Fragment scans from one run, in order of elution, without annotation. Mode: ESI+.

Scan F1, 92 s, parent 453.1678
71.0490 <29> 85.0996 <17> 89.0588 <16> 104.1084 <51> 109.0997 <27> 127.0318 <38> 131.0831 <54> 133.0874 <49> 178.1172 <15> 206.0233 <39> 295.1523 <64> 309.2766 <18> 312.2607 <56> 346.9531 <34> 375.3024 <36> 377.3069 <28> 393.2791 <18> 394.1556 <71> 401.1511 <23> 437.2973 <63> 438.3689 <80> 453.1703 <100>

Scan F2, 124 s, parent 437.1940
55.0531 <69> 57.0689 <100> 86.0946 <44> 95.0868 <46> 101.0220 <76> 109.0993 <40> 110.0720 <30> 112.0753 <55> 114.0537 <90> 121.0270 <67> 126.0220 <42> 140.1052 <81> 193.0811 <39> 204.1816 <96> 238.1684 <81> 254.1887 <30> 260.0969 <33> 303.1230 <26> 308.3269 <75> 350.0603 <19> 355.1827 <26> 361.9689 <28>

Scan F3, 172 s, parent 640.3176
104.1061 <29> 117.0895 <2> 146.9816 <2> 184.0706 <4> 202.1672 <4> 283.9022 <2> 445.2699 <36> 446.2663 <4> 504.3429 <100> 505.3453 <42> 506.3483 <7> 507.3446 <2> 537.2060 <6> 622.3008 <3>

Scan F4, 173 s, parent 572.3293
73.0630 <5> 97.0625 <6> 104.1062 <50> 105.1104 <10> 126.0877 <3> 177.1257 <6> 184.0717 <5> 195.1236 <6> 315.9820 <5> 371.2285 <5> 423.2255 <8> 433.2956 <5> 445.2702 <49> 446.2742 <21> 447.2766 <9> 469.2188 <5> 495.2357 <3> 504.3425 <100> 505.3440 <29> 506.3493 <7> 536.4400 <4> 552.7914 <4>

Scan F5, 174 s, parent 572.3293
61.0827 <4> 86.0975 <6> 89.0594 <5> 104.1068 <39> 162.1346 <4> 168.0708 <4> 221.1143 <5> 230.1516 <6> 273.9970 <3> 292.1115 <6> 360.2766 <3> 423.2273 <5> 439.2461 <3> 445.2666 <44> 446.2684 <10> 497.7517 <3> 504.3417 <100> 505.3463 <26> 506.3505 <4> 526.3219 <3> 555.3219 <3> 557.3054 <2>

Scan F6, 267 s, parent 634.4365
59.0492 <4> 70.0659 <2> 71.0851 <3> 72.0817 <2> 81.0710 <3> 89.0595 <5> 98.0967 <7> 99.0435 <4> 114.0914 <5> 156.1369 <12> 157.1404 <4> 174.1488 <100> 175.1535 <17> 495.2490 <2> 549.3552 <3>

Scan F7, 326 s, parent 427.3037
69.0715 <1> 83.0840 <1> 89.0589 <1> 157.1019 <1> 178.1672 <1> 184.0709 <1> 381.3858 <1> 412.3749 <1> 427.3030 <100>

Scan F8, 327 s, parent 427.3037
55.0172 <1> 83.0866 <1> 91.0568 <1> 99.1166 <1> 116.0703 <1> 133.0857 <1> 184.0734 <1> 189.1274 <1> 219.1366 <1> 225.1639 <1> 290.2419 <1> 293.1927 <1> 295.0749 <1> 297.2002 <1> 312.1157 <1> 326.1648 <1> 410.3512 <1> 427.3033 <100>

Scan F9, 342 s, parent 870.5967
89.0587 <4> 100.9500 <4> 104.1085 <8> 283.2825 <8> 495.3191 <5> 592.2940 <4> 610.5226 <6> 610.5749 <28> 611.5797 <9> 612.5861 <8> 613.5514 <9> 628.4830 <5> 628.5879 <100> 629.5908 <69> 630.5898 <32> 668.3975 <4> 772.6254 <4> 813.4951 <4> 827.4948 <4> 853.5820 <7> 854.5468 <5> 870.5898 <8>

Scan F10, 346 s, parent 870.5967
92.0570 <7> 133.0871 <4> 207.9984 <5> 236.2397 <5> 268.2628 <8> 328.3193 <3> 371.3327 <4> 545.2085 <3> 610.5787 <33> 611.5810 <20> 612.5856 <7> 628.5856 <100> 629.5928 <53> 630.5906 <27> 664.8853 <4> 773.6437 <5> 790.6331 <8> 791.6484 <6> 852.1103 <3> 852.5847 <4> 853.5874 <8> 866.8006 <4>

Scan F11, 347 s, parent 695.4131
89.0581 <1> 133.0833 <3> 148.0035 <2> 184.0724 <2> 185.0771 <1> 215.1803 <1> 314.2722 <2> 340.2025 <1> 353.2144 <1> 424.2456 <1> 443.2412 <1> 487.7050 <1> 514.8573 <1> 525.5137 <1> 543.3998 <1> 546.3841 <1> 554.3765 <1> 598.4243 <1> 606.3734 <1> 640.3727 <1> 680.4182 <1> 695.4133 <100>

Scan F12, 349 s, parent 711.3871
85.0998 <7> 128.0705 <3> 184.0738 <3> 191.0908 <9> 221.1342 <7> 263.1593 <4> 307.2768 <7> 456.2517 <3> 460.2849 <3> 532.3981 <5> 575.1268 <5> 575.2795 <5> 588.5388 <4> 626.8197 <4> 652.4944 <6> 653.3645 <3> 663.4304 <3> 681.4155 <3> 693.4351 <4> 697.4095 <3> 697.5093 <3> 711.3862 <100>

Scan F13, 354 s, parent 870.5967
133.0867 <3> 237.2233 <2> 254.2455 <3> 264.2677 <4> 268.2679 <2> 272.9753 <2> 283.2822 <6> 313.2744 <3> 400.3391 <4> 592.5582 <3> 610.5762 <27> 611.5095 <3> 611.5773 <14> 613.5494 <5> 628.5867 <100> 629.5897 <50> 630.5938 <8> 687.5248 <3> 702.3926 <3> 734.4318 <5> 790.6367 <4> 836.4960 <3>

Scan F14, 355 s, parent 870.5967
72.0435 <5> 145.0626 <3> 184.0760 <6> 266.0534 <3> 356.3495 <5> 370.3316 <3> 575.5592 <3> 592.5667 <7> 593.5638 <3> 594.5716 <4> 607.4105 <4> 610.5767 <25> 611.5764 <11> 617.4717 <3> 628.5872 <100> 629.5901 <48> 630.5917 <13> 734.4797 <5> 773.6360 <4> 790.6368 <3> 827.2541 <3> 852.5874 <3>

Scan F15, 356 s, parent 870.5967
79.0532 <3> 84.9107 <3> 104.1053 <5> 254.2516 <4> 266.0533 <3> 295.2053 <6> 328.3158 <3> 342.2480 <3> 572.3182 <4> 592.5588 <3> 610.5771 <24> 610.6328 <3> 611.5765 <5> 628.5869 <100> 629.5919 <50> 630.5941 <9> 631.5938 <4> 675.4202 <3> 772.6417 <3> 790.6321 <4> 791.6398 <4> 826.4504 <3>

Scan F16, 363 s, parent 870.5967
60.0444 <8> 133.0855 <4> 184.0722 <3> 254.2457 <6> 289.1078 <4> 300.2921 <7> 304.2812 <5> 499.3616 <6> 532.2404 <5> 592.5695 <5> 610.5757 <18> 611.5793 <7> 613.5890 <5> 614.5466 <3> 628.5865 <100> 629.5914 <60> 630.5924 <9> 631.5956 <6> 721.3512 <3> 736.4486 <3> 774.5279 <3> 852.5771 <4>

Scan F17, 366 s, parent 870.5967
120.0799 <6> 184.0728 <12> 204.0610 <3> 272.2582 <3> 291.2743 <4> 356.3456 <4> 580.3972 <3> 597.4896 <3> 610.5742 <13> 611.5814 <10> 628.5867 <100> 629.5908 <45> 630.5926 <10> 701.4272 <3> 790.6387 <3> 813.4284 <11> 814.4362 <4> 815.4312 <4> 825.4255 <6> 852.3952 <3> 854.5889 <3> 856.5797 <4>

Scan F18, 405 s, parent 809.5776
86.0952 <8> 146.1163 <9> 167.0588 <7> 184.0732 <20> 196.0692 <9> 204.0839 <9> 207.9979 <10> 244.1301 <7> 251.2331 <8> 295.0700 <7> 500.2504 <10> 626.5112 <13> 627.5121 <13> 628.5280 <16> 660.0379 <7> 676.4816 <7> 750.5015 <26> 751.5076 <19> 752.4799 <16> 752.5211 <6> 753.4819 <8> 809.5737 <100>

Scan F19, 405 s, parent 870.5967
95.0840 <5> 97.0996 <7> 157.0631 <5> 184.0720 <40> 202.0596 <6> 227.0641 <4> 282.2740 <4> 304.0870 <4> 326.2552 <7> 558.3251 <4> 593.5831 <5> 610.5798 <33> 611.5719 <7> 613.5529 <10> 628.5881 <100> 629.5894 <57> 630.5938 <12> 790.6416 <5> 791.6398 <10> 806.4348 <4> 811.4636 <6> 812.4540 <4>

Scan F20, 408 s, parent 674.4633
71.0484 <5> 83.0502 <7> 107.0500 <14> 140.0419 <4> 149.0599 <8> 161.0802 <5> 163.1112 <14> 184.0727 <35> 219.1737 <10> 267.1227 <100> 268.1263 <14> 269.1246 <8> 323.1860 <70> 324.1897 <8> 325.1917 <4> 415.1746 <21> 433.1790 <4> 471.2374 <11> 472.2431 <6> 473.2428 <4> 527.2994 <7> 528.2998 <7>

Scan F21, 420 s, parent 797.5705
55.0543 <5> 57.0689 <5> 67.0548 <4> 86.0967 <19> 111.0425 <4> 131.0862 <4> 168.0767 <4> 184.0728 <100> 185.0760 <4> 202.0653 <3> 240.0970 <4> 247.0837 <4> 482.2816 <4> 584.4641 <4> 614.4717 <7> 614.5119 <30> 615.4608 <14> 615.5140 <16> 616.4609 <4> 617.4576 <4> 617.5027 <4> 738.5002 <4>

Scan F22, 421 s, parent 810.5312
86.0964 <15> 177.1143 <8> 184.0726 <100> 185.0742 <12> 207.9984 <24> 218.1264 <8> 380.1223 <8> 407.1676 <11> 504.2619 <9> 627.4637 <18> 627.5092 <14> 628.5054 <12> 630.5035 <7> 652.5023 <7> 653.4704 <10> 751.4491 <16> 752.4482 <8> 752.4774 <7> 753.4771 <27> 754.4835 <10> 759.5023 <8> 810.5275 <70>

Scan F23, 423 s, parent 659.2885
141.0486 <1> 184.0726 <2> 418.2808 <1> 659.2885 <100>

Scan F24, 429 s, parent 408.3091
81.0182 <96> 82.0217 <13> 85.0271 <14> 85.0990 <7> 94.0261 <52> 108.0418 <33> 109.1001 <8> 122.0314 <8> 122.0573 <13> 136.0734 <10> 138.0545 <10> 138.0851 <7> 150.0904 <21> 164.1038 <17> 178.1192 <15> 192.1350 <14> 206.1510 <18> 221.1759 <46> 248.1604 <12> 250.1770 <100> 251.1802 <16> 266.1731 <25>

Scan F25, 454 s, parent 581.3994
81.0687 <88> 83.0861 <55> 93.0687 <64> 107.0863 <62> 109.1006 <52> 119.0862 <66> 121.1016 <47> 133.1002 <53> 145.1013 <58> 149.0961 <58> 157.1003 <59> 159.1169 <62> 171.1160 <100> 173.1309 <57> 175.1482 <71> 187.1470 <70> 197.1330 <58> 204.0891 <50> 275.1775 <56> 299.1999 <52> 311.1991 <47> 581.3962 <70>

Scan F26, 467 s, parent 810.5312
86.0966 <11> 104.1061 <2> 146.9819 <3> 184.0734 <71> 185.0759 <4> 228.0621 <2> 235.1155 <2> 408.1483 <2> 627.4579 <17> 628.4622 <5> 628.4867 <3> 629.4688 <2> 745.5439 <3> 751.4518 <44> 752.4561 <23> 753.4641 <11> 754.4658 <3> 792.5414 <3> 793.5788 <2> 794.5704 <8> 795.5723 <5> 810.5260 <100>

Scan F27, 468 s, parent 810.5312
86.0967 <12> 184.0728 <94> 185.0771 <7> 627.4584 <24> 628.4644 <10> 629.4722 <4> 745.5428 <2> 751.4522 <53> 752.4589 <19> 753.3871 <2> 753.4660 <14> 754.4733 <6> 792.5539 <2> 794.5272 <2> 794.5679 <20> 795.5697 <9> 810.5272 <100>

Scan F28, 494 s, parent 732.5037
60.0806 <2> 86.0959 <14> 93.0690 <2> 104.1069 <3> 107.0844 <2> 112.0126 <2> 113.0194 <2> 146.9823 <7> 168.0765 <2> 184.0731 <70> 185.0768 <2> 203.0485 <2> 320.2564 <7> 321.2563 <1> 478.2759 <2> 529.4285 <1> 550.4589 <13> 551.4085 <3> 551.4626 <3> 552.4326 <2> 732.5027 <100>

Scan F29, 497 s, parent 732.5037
86.0960 <4> 104.1050 <2> 109.0623 <1> 121.1025 <1> 146.9808 <1> 168.0788 <1> 184.0731 <53> 185.0750 <3> 187.1120 <1> 197.2253 <1> 279.2637 <1> 296.2598 <1> 364.2575 <1> 366.1373 <1> 373.2365 <5> 390.2942 <1> 550.4577 <5> 595.4730 <2> 674.4528 <9> 675.4524 <4> 676.4038 <1> 732.5013 <100>

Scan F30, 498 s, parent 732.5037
60.0817 <2> 69.0701 <3> 86.0963 <21> 92.0556 <2> 93.0685 <2> 97.1002 <2> 104.1065 <2> 113.0208 <4> 125.0002 <4> 146.9817 <13> 168.0775 <4> 184.0733 <100> 185.0768 <9> 320.2570 <5> 478.2779 <6> 550.4595 <39> 551.4078 <3> 551.4617 <13> 732.5021 <93>

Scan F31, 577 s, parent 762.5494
86.0962 <2> 184.0734 <49> 185.0767 <4> 762.5495 <100>

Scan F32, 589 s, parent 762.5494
86.0964 <1> 184.0732 <24> 185.0766 <1> 348.2885 <1> 762.5497 <100>

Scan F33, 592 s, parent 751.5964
184.0732 <100> 185.0770 <9> 751.5919 <20>

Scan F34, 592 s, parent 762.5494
60.0808 <3> 86.0965 <8> 184.0733 <100> 185.0759 <4> 582.4835 <3> 762.5484 <28>

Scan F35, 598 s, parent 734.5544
85.0262 <2> 109.0996 <4> 131.0834 <2> 159.1157 <3> 184.0728 <41> 185.1294 <2> 257.2266 <3> 265.1938 <3> 271.2434 <4> 276.2673 <2> 281.1890 <2> 289.2514 <2> 355.3015 <3> 359.2583 <3> 396.3462 <8> 556.5068 <5> 574.5194 <9> 595.4714 <7> 596.4709 <2> 679.4297 <2> 717.5216 <2> 734.5538 <100>

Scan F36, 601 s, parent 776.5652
85.1023 <1> 86.0963 <2> 94.0723 <1> 96.0177 <1> 111.1149 <1> 112.0108 <1> 113.0203 <1> 134.1015 <1> 138.0881 <1> 146.9815 <3> 164.0065 <1> 184.0728 <15> 185.0437 <1> 202.0418 <1> 348.2850 <4> 349.2890 <1> 494.3100 <1> 580.3785 <1> 593.4517 <1> 594.4587 <1> 614.5098 <1> 776.5664 <100>

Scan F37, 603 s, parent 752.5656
81.0683 <7> 107.0501 <2> 170.0544 <5> 184.0727 <86> 185.0766 <6> 267.2052 <2> 313.1823 <3> 396.3445 <4> 557.5210 <2> 574.5154 <9> 615.5118 <2> 736.5765 <6> 752.5652 <100>

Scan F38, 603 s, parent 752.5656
60.0799 <3> 83.0487 <3> 86.0964 <3> 97.0657 <2> 104.1057 <6> 105.0681 <3> 121.1021 <3> 124.9999 <3> 179.1802 <2> 184.0730 <100> 185.0756 <11> 186.0760 <2> 187.1465 <3> 191.1438 <2> 257.2257 <3> 484.3293 <2> 695.5313 <3> 752.5645 <49>

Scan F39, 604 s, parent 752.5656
86.0951 <3> 94.0642 <3> 170.0584 <2> 175.1491 <4> 184.0723 <95> 185.0772 <24> 186.0796 <4> 239.0899 <3> 257.2235 <4> 275.2555 <3> 287.2391 <3> 303.2834 <5> 418.3703 <3> 428.3020 <2> 574.5228 <3> 575.5173 <2> 576.5246 <3> 592.5205 <3> 736.5602 <2> 737.5808 <4> 752.5649 <100>

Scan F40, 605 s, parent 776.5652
81.0163 <5> 84.0179 <9> 86.0970 <13> 95.0097 <7> 96.0176 <19> 112.0127 <18> 113.0207 <56> 126.0297 <5> 146.9815 <10> 157.0459 <13> 184.0724 <51> 185.0419 <52> 203.0516 <12> 320.2552 <9> 321.2547 <6> 348.2874 <78> 349.2894 <29> 418.3281 <8> 494.3084 <36> 495.3112 <9> 580.3770 <9> 776.5647 <100>

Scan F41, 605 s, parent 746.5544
71.0863 <1> 184.0719 <2> 241.1955 <1> 314.3022 <2> 408.2281 <1> 491.2746 <1> 522.4230 <1> 578.1544 <1> 586.5219 <1> 609.4844 <4> 659.5245 <1> 687.4156 <1> 688.4370 <3> 688.4637 <2> 703.5442 <1> 729.5610 <1> 746.5535 <100>

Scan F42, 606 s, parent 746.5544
184.0712 <2> 243.2071 <2> 279.2711 <2> 359.2611 <1> 519.4016 <4> 552.5104 <3> 568.0222 <1> 587.5228 <2> 608.5057 <1> 702.4109 <1> 746.5551 <100>

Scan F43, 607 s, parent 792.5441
124.9991 <7> 184.0738 <62> 185.0785 <16> 196.0722 <4> 270.1093 <2> 657.4915 <4> 672.4841 <3> 759.5571 <2> 792.5411 <100>

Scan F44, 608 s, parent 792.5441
55.0549 <9> 184.0728 <100> 572.4866 <2> 733.4140 <5> 792.5392 <93>

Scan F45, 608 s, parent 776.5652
184.0726 <3> 185.0399 <1> 776.5651 <100>

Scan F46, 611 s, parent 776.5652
184.0725 <1> 185.0421 <1> 776.5658 <100>

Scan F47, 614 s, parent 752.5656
56.0494 <2> 87.0997 <2> 127.1097 <3> 131.0856 <3> 132.0517 <2> 184.0729 <84> 185.0753 <6> 257.2235 <2> 291.2507 <3> 334.2740 <2> 339.2871 <3> 484.3273 <3> 752.5635 <100>

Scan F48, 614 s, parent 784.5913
146.9812 <1> 344.2603 <1> 603.4731 <1> 615.4500 <1> 727.4677 <5> 728.4730 <1> 784.5909 <100>

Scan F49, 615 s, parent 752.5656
60.0795 <1> 184.0731 <49> 185.0760 <4> 275.2330 <1> 473.2833 <2> 556.5020 <2> 574.5187 <2> 752.5648 <100>

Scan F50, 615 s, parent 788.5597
184.0751 <11> 196.0707 <1> 223.0817 <5> 264.1800 <1> 300.1239 <2> 506.3466 <1> 524.3080 <3> 606.4500 <1> 608.5571 <4> 610.5560 <1> 614.4089 <1> 729.4573 <1> 730.4433 <1> 788.5642 <100>

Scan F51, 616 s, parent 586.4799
81.0689 <3> 93.0675 <5> 96.0873 <4> 159.1153 <3> 200.1498 <6> 217.1607 <2> 584.2028 <2> 586.4776 <100>

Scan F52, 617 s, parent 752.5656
60.0793 <2> 67.0553 <2> 86.0971 <7> 124.9995 <6> 166.0611 <2> 184.0339 <2> 184.0733 <60> 185.0782 <5> 259.2207 <2> 329.2115 <2> 351.2775 <2> 498.3432 <2> 734.5607 <1> 738.5625 <1> 752.5649 <100>

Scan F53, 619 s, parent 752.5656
184.0733 <32> 185.0770 <2> 433.2932 <1> 440.3028 <1> 574.5089 <1> 575.5203 <1> 719.5461 <1> 752.5649 <100>

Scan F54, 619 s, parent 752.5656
60.0801 <2> 86.0955 <4> 104.1066 <1> 112.0110 <2> 125.0002 <3> 126.0009 <2> 149.0919 <2> 184.0735 <60> 186.0806 <1> 260.2350 <2> 428.2494 <1> 484.3185 <2> 572.4953 <2> 590.5134 <1> 658.5182 <1> 752.5649 <100>

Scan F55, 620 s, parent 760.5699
71.0832 <1> 117.0560 <1> 125.0008 <1> 147.9832 <1> 177.1641 <2> 184.0734 <14> 185.0516 <1> 202.0420 <1> 256.2165 <1> 370.3301 <1> 413.2653 <1> 578.4911 <2> 582.5454 <4> 583.5502 <3> 600.5533 <13> 601.1823 <1> 601.5580 <7> 602.5630 <3> 660.4196 <1> 701.4482 <1> 733.4601 <1> 760.5700 <100>

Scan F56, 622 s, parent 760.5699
84.0179 <1> 113.0202 <1> 168.1751 <1> 184.0728 <5> 185.0423 <1> 332.2919 <1> 375.2521 <1> 419.3281 <1> 505.3229 <1> 582.5375 <1> 600.5529 <2> 601.5608 <1> 701.4456 <2> 760.5707 <100>

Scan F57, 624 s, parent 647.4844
137.0567 <5> 289.1961 <9> 329.2238 <8> 335.1778 <6> 349.1944 <12> 365.2068 <15> 530.3885 <23> 530.4999 <5> 590.4025 <14> 604.2537 <5> 647.4874 <100>

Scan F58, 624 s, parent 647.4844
81.0716 <46> 107.0830 <19> 113.0607 <13> 138.0983 <60> 161.0941 <38> 173.1317 <79> 195.1181 <10> 201.1300 <48> 257.1335 <7> 350.2110 <12> 647.4854 <100>

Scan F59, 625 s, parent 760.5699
81.0686 <13> 82.0389 <22> 83.0100 <16> 84.0187 <17> 86.0966 <18> 95.0098 <27> 96.0179 <36> 112.0123 <28> 113.0201 <39> 122.0570 <9> 124.9996 <9> 157.0477 <11> 184.0734 <19> 185.0415 <91> 186.0431 <7> 203.0519 <12> 332.2919 <34> 333.2985 <7> 370.3039 <8> 402.3323 <9> 564.3856 <9> 760.5707 <100>

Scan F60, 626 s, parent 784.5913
86.0950 <2> 184.0721 <2> 267.2106 <1> 455.3035 <1> 502.3351 <1> 603.4837 <1> 727.4665 <3> 728.4766 <1> 729.0540 <1> 783.0693 <1> 784.5912 <100>

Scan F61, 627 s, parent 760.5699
184.0727 <5> 185.0788 <1> 202.0423 <1> 303.2099 <1> 600.5532 <3> 601.5582 <2> 671.5460 <1> 760.5712 <100>

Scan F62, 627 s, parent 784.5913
192.0385 <1> 603.4777 <1> 604.4845 <1> 727.4705 <1> 784.5920 <100>

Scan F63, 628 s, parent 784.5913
86.0953 <1> 165.1633 <1> 317.1730 <1> 727.4631 <3> 728.4675 <1> 784.5919 <100>

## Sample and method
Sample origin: Tunicata
Instrument: 6545 Q-TOF LC/MS
Preparation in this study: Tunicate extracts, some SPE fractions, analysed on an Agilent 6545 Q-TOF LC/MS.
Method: Agilent 6545 Q-TOF LC/MS
Material: tunicate
Data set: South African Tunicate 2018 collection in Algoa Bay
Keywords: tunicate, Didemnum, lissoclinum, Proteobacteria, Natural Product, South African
